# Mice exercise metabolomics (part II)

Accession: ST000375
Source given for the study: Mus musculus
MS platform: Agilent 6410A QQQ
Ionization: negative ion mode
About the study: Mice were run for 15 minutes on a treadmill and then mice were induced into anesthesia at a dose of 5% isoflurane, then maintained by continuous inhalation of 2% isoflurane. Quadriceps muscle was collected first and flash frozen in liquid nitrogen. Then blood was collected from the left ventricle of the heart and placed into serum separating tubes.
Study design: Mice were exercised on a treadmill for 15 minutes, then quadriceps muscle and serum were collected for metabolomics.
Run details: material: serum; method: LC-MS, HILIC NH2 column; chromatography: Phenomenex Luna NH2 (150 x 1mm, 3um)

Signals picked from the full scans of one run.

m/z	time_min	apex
256.240	15.88	1.1e3
332.918	15.88	8.2e2
261.060	15.90	1.0e3
198.956	15.90	8.5e2
132.999	15.90	7.7e2
195.910	15.90	7.6e2
299.822	15.91	2.0e3
388.976	15.91	1.5e3
635.359	15.91	1.3e3
489.287	15.91	1.2e3
289.914	15.91	1.1e3
335.800	15.91	8.9e2
275.110	15.91	7.6e2
227.205	15.91	7.2e2
388.972	15.93	1.3e3
195.038	15.93	1.0e3
259.121	15.93	9.8e2
339.035	15.93	9.7e2
209.071	15.93	7.4e2
221.848	15.95	1.2e3
314.906	15.95	1.1e3
501.270	15.95	1.1e3
407.281	15.95	7.2e2
174.961	15.96	1.4e3
141.021	15.96	8.0e2
259.926	15.96	7.5e2
196.907	15.98	1.7e3
245.109	15.98	1.1e3
321.160	15.98	8.2e2
310.904	16.00	1.9e3
219.849	16.00	1.9e3
309.104	16.00	1.8e3
290.914	16.00	9.0e2
461.275	16.01	1.1e3
211.937	16.01	8.0e2
313.907	16.01	7.1e2
285.209	16.03	8.6e2
297.174	16.03	8.1e2
285.103	16.05	1.8e3
233.106	16.05	1.3e3
268.903	16.05	1.1e3
449.292	16.05	1.0e3
136.894	16.05	9.9e2
198.956	16.05	8.1e2
504.287	16.05	7.1e2
171.139	16.06	1.3e3
250.982	16.06	9.1e2
274.879	16.06	7.7e2
161.844	16.08	1.9e3
287.913	16.08	1.7e3
209.935	16.08	1.7e3
489.281	16.08	1.4e3
201.078	16.08	9.7e2
488.284	16.08	8.2e2
115.077	16.08	7.9e2
157.126	16.10	1.8e3
163.841	16.10	7.6e2
344.009	16.11	1.8e3
309.107	16.11	1.2e3
327.023	16.11	9.3e2
330.925	16.13	1.3e3
263.118	16.13	1.2e3
221.847	16.13	1.2e3
444.242	16.13	8.5e2
257.927	16.15	9.7e2
501.264	16.15	9.1e2
581.369	16.15	8.5e2
174.060	16.15	8.1e2
180.995	16.15	7.9e2
173.083	16.16	1.6e3
325.171	16.16	1.5e3
214.920	16.16	1.4e3
191.059	16.16	1.3e3
366.888	16.16	1.3e3
251.063	16.18	1.9e3
283.268	16.18	1.7e3
161.051	16.18	1.6e3
201.116	16.18	1.6e3
173.048	16.18	1.2e3
159.069	16.18	1.1e3
203.095	16.18	1.1e3
396.867	16.18	1.0e3
335.909	16.18	9.2e2
333.802	16.18	7.9e2
215.057	16.18	7.7e2
215.133	16.20	1.1e3
268.908	16.20	1.1e3
477.269	16.20	9.2e2
460.243	16.20	7.8e2
230.990	16.20	7.1e2
211.063	16.21	1.6e3
314.911	16.21	8.8e2
285.108	16.23	1.3e3
257.935	16.23	1.1e3
390.259	16.23	8.9e2
199.176	16.23	7.4e2
271.094	16.23	7.3e2
330.935	16.25	1.2e3
193.062	16.25	9.8e2
164.846	16.25	9.8e2
